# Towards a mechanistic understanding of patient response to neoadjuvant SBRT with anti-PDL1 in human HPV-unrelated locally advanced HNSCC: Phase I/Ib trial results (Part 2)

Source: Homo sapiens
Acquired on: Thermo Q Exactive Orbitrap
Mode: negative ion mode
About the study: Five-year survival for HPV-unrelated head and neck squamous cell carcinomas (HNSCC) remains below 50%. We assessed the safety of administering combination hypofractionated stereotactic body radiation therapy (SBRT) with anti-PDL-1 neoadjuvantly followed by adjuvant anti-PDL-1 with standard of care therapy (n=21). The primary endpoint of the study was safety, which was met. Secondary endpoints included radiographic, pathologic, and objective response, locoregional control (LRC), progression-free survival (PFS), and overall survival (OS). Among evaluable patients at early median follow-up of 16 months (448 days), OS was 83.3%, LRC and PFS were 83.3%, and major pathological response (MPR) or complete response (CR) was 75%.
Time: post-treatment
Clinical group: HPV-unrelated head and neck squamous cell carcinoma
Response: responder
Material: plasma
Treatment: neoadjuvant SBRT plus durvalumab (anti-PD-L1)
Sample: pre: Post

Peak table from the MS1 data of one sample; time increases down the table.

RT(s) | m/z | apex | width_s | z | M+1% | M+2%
47 | 103.959 | 1.3e4 | 2 | - | - | -
47 | 366.984 | 1.1e4 | 11 | - | - | -
47 | 302.911 | 1.6e5 | 3 | - | - | -
47 | 276.908 | 8.2e4 | 3 | - | - | -
47 | 326.930 | 8.1e4 | 3 | - | - | -
47 | 342.904 | 5.6e4 | 3 | - | - | -
47 | 300.953 | 5.5e4 | 4 | - | - | -
47 | 394.917 | 4.8e4 | 3 | - | - | -
47 | 292.882 | 4.5e4 | 4 | - | - | -
47 | 318.885 | 4.4e4 | 4 | - | - | -
47 | 410.891 | 4.2e4 | 2 | - | - | -
47 | 360.870 | 3.7e4 | 2 | - | - | -
47 | 316.900 | 2.9e4 | 3 | - | - | -
47 | 278.905 | 2.6e4 | 3 | - | - | -
47 | 332.875 | 2.5e4 | 3 | - | - | -
47 | 142.995 | 2.4e4 | 7 | - | - | -
47 | 316.927 | 2.4e4 | 4 | - | - | -
47 | 250.955 | 2.2e4 | 3 | - | - | -
47 | 384.915 | 2.1e4 | 3 | - | - | -
47 | 244.897 | 2.0e4 | 6 | - | - | -
47 | 294.880 | 1.9e4 | 2 | - | - | -
47 | 96.921 | 1.9e4 | 5 | - | - | -
47 | 384.889 | 1.9e4 | 2 | - | - | -
47 | 476.863 | 1.7e4 | 2 | - | - | -
47 | 426.865 | 1.6e4 | 2 | - | - | -
47 | 292.940 | 1.6e4 | 3 | - | - | -
47 | 314.969 | 1.5e4 | 4 | - | - | -
47 | 358.878 | 1.5e4 | 2 | - | - | -
47 | 460.889 | 1.4e4 | 2 | - | - | -
47 | 308.857 | 1.1e4 | 2 | - | - | -
48 | 92.927 | 1.5e5 | 6 | - | - | -
48 | 166.993 | 6.3e4 | 10 | - | - | -
48 | 128.979 | 6.3e4 | 5 | - | - | -
48 | 168.951 | 5.9e4 | 5 | - | - | -
48 | 224.895 | 5.8e4 | 5 | - | - | -
48 | 142.948 | 5.6e4 | 5 | - | - | -
48 | 392.902 | 2.8e4 | 3 | - | - | -
48 | 232.944 | 2.8e4 | 7 | - | - | -
48 | 408.876 | 2.6e4 | 3 | - | - | -
48 | 144.945 | 2.1e4 | 4 | - | - | -
48 | 340.945 | 2.1e4 | 3 | - | - | -
48 | 144.953 | 2.0e4 | 5 | - | - | -
48 | 88.976 | 2.0e4 | 4 | - | - | -
48 | 197.004 | 1.9e4 | 5 | - | - | -
48 | 258.942 | 1.5e5 | 4 | - | - | -
48 | 274.916 | 8.3e4 | 4 | - | - | -
48 | 71.012 | 6.0e4 | 17 | - | - | -
48 | 324.914 | 5.2e4 | 3 | - | - | -
48 | 340.888 | 4.3e4 | 3 | - | - | -
48 | 250.898 | 3.9e4 | 4 | - | - | -
48 | 290.890 | 2.5e4 | 3 | - | - | -
48 | 314.885 | 2.2e4 | 3 | - | - | -
48 | 129.016 | 2.2e4 | 10 | - | - | -
48 | 236.922 | 1.8e4 | 3 | - | - | -
48 | 356.862 | 1.8e4 | 3 | - | - | -
48 | 250.910 | 1.7e4 | 4 | - | - | -
48 | 380.881 | 1.7e4 | 3 | - | - | -
48 | 356.920 | 1.2e4 | 3 | - | - | -
48 | 280.989 | 1.2e4 | 9 | - | - | -
48 | 120.947 | 1.1e4 | 4 | - | - | -
49 | 208.920 | 1.2e5 | 4 | - | - | -
49 | 256.927 | 9.3e4 | 4 | - | - | -
49 | 232.965 | 8.7e4 | 5 | - | - | -
49 | 248.913 | 5.4e4 | 4 | - | - | -
49 | 296.919 | 5.0e4 | 4 | - | - | -
49 | 230.947 | 4.4e4 | 4 | - | - | -
49 | 210.918 | 4.1e4 | 5 | - | - | -
49 | 264.888 | 3.8e4 | 4 | - | - | -
49 | 248.939 | 3.6e4 | 5 | - | - | -
49 | 198.892 | 3.6e4 | 5 | - | - | -
49 | 312.893 | 3.5e4 | 4 | - | - | -
49 | 272.958 | 3.4e4 | 4 | - | - | -
49 | 302.864 | 3.2e4 | 4 | - | - | -
49 | 288.932 | 2.5e4 | 3 | - | - | -
49 | 238.884 | 2.4e4 | 5 | - | - | -
49 | 226.892 | 2.2e4 | 4 | - | - | -
49 | 364.907 | 2.1e4 | 3 | - | - | -
49 | 330.859 | 2.0e4 | 3 | - | - | -
49 | 378.865 | 1.9e4 | 4 | - | - | -
49 | 214.866 | 1.6e4 | 6 | - | - | -
49 | 352.862 | 1.6e4 | 3 | - | - | -
49 | 240.882 | 1.5e4 | 5 | - | - | -
49 | 262.929 | 1.4e4 | 4 | - | - | -
49 | 216.863 | 1.4e4 | 5 | - | - | -
49 | 338.930 | 1.4e4 | 3 | - | - | -
49 | 328.867 | 1.4e4 | 3 | - | - | -
49 | 290.924 | 1.3e4 | 4 | - | - | -
49 | 254.858 | 1.3e4 | 5 | - | - | -
49 | 354.904 | 1.2e4 | 3 | - | - | -
49 | 238.910 | 1.1e4 | 7 | - | - | -
49 | 139.000 | 1.0e4 | 3 | - | - | -
49 | 306.898 | 9.8e3 | 3 | - | - | -
49 | 268.942 | 9.6e3 | 5 | - | - | -
49 | 332.857 | 9.4e3 | 2 | - | - | -
49 | 268.877 | 9.0e3 | 2 | - | - | -
49 | 206.928 | 1.5e5 | 5 | - | - | -
49 | 272.901 | 8.7e4 | 5 | - | - | -
49 | 162.967 | 4.8e4 | 20 | - | - | -
49 | 262.872 | 4.7e4 | 4 | - | - | -
49 | 187.097 | 4.3e4 | 7 | - | - | -
49 | 369.982 | 3.9e4 | 15 | - | - | -
49 | 182.922 | 3.8e4 | 6 | - | - | -
49 | 220.918 | 3.4e4 | 5 | - | - | -
49 | 286.890 | 3.3e4 | 4 | - | - | -
49 | 294.904 | 2.9e4 | 4 | - | - | -
49 | 168.972 | 2.6e4 | 9 | - | - | -
49 | 268.924 | 2.5e4 | 5 | - | - | -
49 | 222.902 | 2.5e4 | 4 | - | - | -
49 | 200.889 | 2.4e4 | 5 | - | - | -
49 | 288.875 | 2.2e4 | 4 | - | - | -
49 | 350.870 | 2.2e4 | 4 | - | - | -
49 | 264.869 | 1.8e4 | 4 | - | - | -
49 | 416.841 | 1.7e4 | 3 | - | - | -
49 | 278.846 | 1.7e4 | 5 | - | - | -
49 | 286.916 | 1.7e4 | 5 | - | - | -
49 | 222.915 | 1.6e4 | 5 | - | - | -
49 | 362.892 | 1.6e4 | 3 | - | - | -
49 | 368.836 | 1.6e4 | 4 | - | - | -
49 | 226.931 | 1.5e4 | 6 | - | - | -
49 | 248.895 | 1.4e4 | 5 | - | - | -
49 | 288.888 | 1.3e4 | 3 | - | - | -
49 | 176.974 | 1.2e4 | 3 | - | - | -
49 | 266.885 | 1.2e4 | 4 | - | - | -
49 | 318.838 | 1.1e4 | 3 | - | - | -
49 | 242.905 | 1.0e4 | 4 | - | - | -
49 | 288.896 | 1.0e4 | 2 | - | - | -
49 | 326.909 | 1.0e4 | 3 | - | - | -
49 | 152.938 | 9.5e3 | 19 | - | - | -
49 | 192.949 | 9.4e3 | 3 | - | - | -
49 | 280.861 | 9.1e3 | 4 | - | - | -
49 | 451.974 | 9.1e3 | 6 | - | - | -
49 | 320.829 | 8.7e3 | 4 | - | - | -
49 | 246.921 | 8.5e3 | 4 | - | - | -
50 | 180.925 | 1.2e5 | 6 | - | - | -
50 | 228.931 | 1.0e5 | 5 | - | - | -
50 | 188.938 | 1.0e5 | 6 | - | - | -
50 | 74.960 | 8.7e4 | 11 | - | - | -
50 | 204.913 | 8.6e4 | 6 | - | - | -
50 | 244.905 | 8.5e4 | 5 | - | - | -
50 | 178.933 | 8.0e4 | 6 | - | - | -
50 | 100.963 | 5.9e4 | 11 | - | - | -
50 | 150.961 | 5.6e4 | 5 | - | - | -
50 | 196.899 | 5.5e4 | 6 | - | - | -
50 | 204.970 | 5.4e4 | 6 | - | - | -
50 | 154.927 | 4.7e4 | 10 | - | - | -
50 | 118.950 | 4.0e4 | 9 | - | - | -
50 | 310.878 | 3.9e4 | 5 | - | - | -
50 | 246.898 | 3.9e4 | 5 | - | - | -
50 | 186.938 | 3.1e4 | 7 | - | - | -
50 | 220.944 | 3.0e4 | 6 | - | - | -
50 | 76.957 | 2.7e4 | 11 | - | - | -
50 | 222.936 | 2.4e4 | 5 | - | - | -
50 | 260.880 | 2.2e4 | 6 | - | - | -
50 | 198.897 | 2.1e4 | 6 | - | - | -
50 | 334.896 | 2.1e4 | 4 | - | - | -
50 | 270.943 | 2.0e4 | 5 | - | - | -
50 | 326.851 | 1.6e4 | 4 | - | - | -
50 | 156.924 | 1.5e4 | 9 | - | - | -
50 | 182.967 | 1.3e4 | 7 | - | - | -
50 | 156.964 | 1.3e4 | 5 | - | - | -
50 | 160.948 | 1.2e4 | 7 | - | - | -
50 | 167.043 | 1.2e4 | 5 | - | - | -
50 | 176.043 | 1.2e4 | 6 | - | - | -
50 | 240.889 | 1.1e4 | 7 | - | - | -
50 | 134.924 | 1.1e4 | 8 | - | - | -
50 | 184.949 | 9.5e3 | 15 | - | - | -
50 | 108.901 | 9.5e3 | 10 | - | - | -
50 | 216.928 | 9.3e3 | 8 | - | - | -
50 | 366.844 | 8.9e3 | 2 | - | - | -
50 | 370.979 | 8.9e3 | 9 | - | - | -
50 | 250.918 | 8.7e3 | 4 | - | - | -
50 | 132.945 | 8.1e3 | 13 | - | - | -
50 | 246.960 | 7.9e3 | 3 | - | - | -
50 | 100.984 | 1.2e5 | 10 | - | - | -
50 | 122.966 | 5.8e4 | 8 | - | - | -
50 | 166.956 | 4.3e4 | 4 | - | - | -
50 | 166.935 | 4.1e4 | 8 | - | - | -
50 | 116.958 | 3.9e4 | 10 | - | - | -
50 | 220.887 | 3.2e4 | 6 | - | - | -
50 | 182.930 | 3.0e4 | 4 | - | - | -
50 | 115.000 | 2.1e4 | 6 | - | - | -
50 | 158.943 | 2.0e4 | 9 | - | - | -
50 | 138.940 | 2.0e4 | 7 | - | - | -
50 | 164.977 | 1.7e4 | 6 | - | - | -
50 | 124.982 | 1.7e4 | 4 | - | - | -
50 | 224.916 | 1.5e4 | 5 | - | - | -
50 | 118.941 | 1.5e4 | 15 | - | - | -
50 | 156.906 | 1.3e4 | 7 | - | - | -
50 | 200.954 | 1.2e4 | 8 | - | - | -
50 | 111.007 | 1.1e4 | 36 | - | - | -
50 | 140.932 | 1.0e4 | 5 | - | - | -
50 | 212.874 | 1.0e4 | 4 | - | - | -
50 | 176.983 | 9.5e3 | 15 | - | - | -
50 | 202.912 | 9.2e3 | 8 | - | - | -
50 | 176.909 | 9.0e3 | 6 | - | - | -
50 | 385.957 | 8.3e3 | 9 | - | - | -
50 | 156.954 | 7.7e3 | 6 | - | - | -
50 | 399.961 | 6.9e3 | 8 | - | - | -
51 | 184.967 | 1.1e4 | 9 | - | - | -
51 | 148.043 | 5.8e4 | 3 | - | - | -
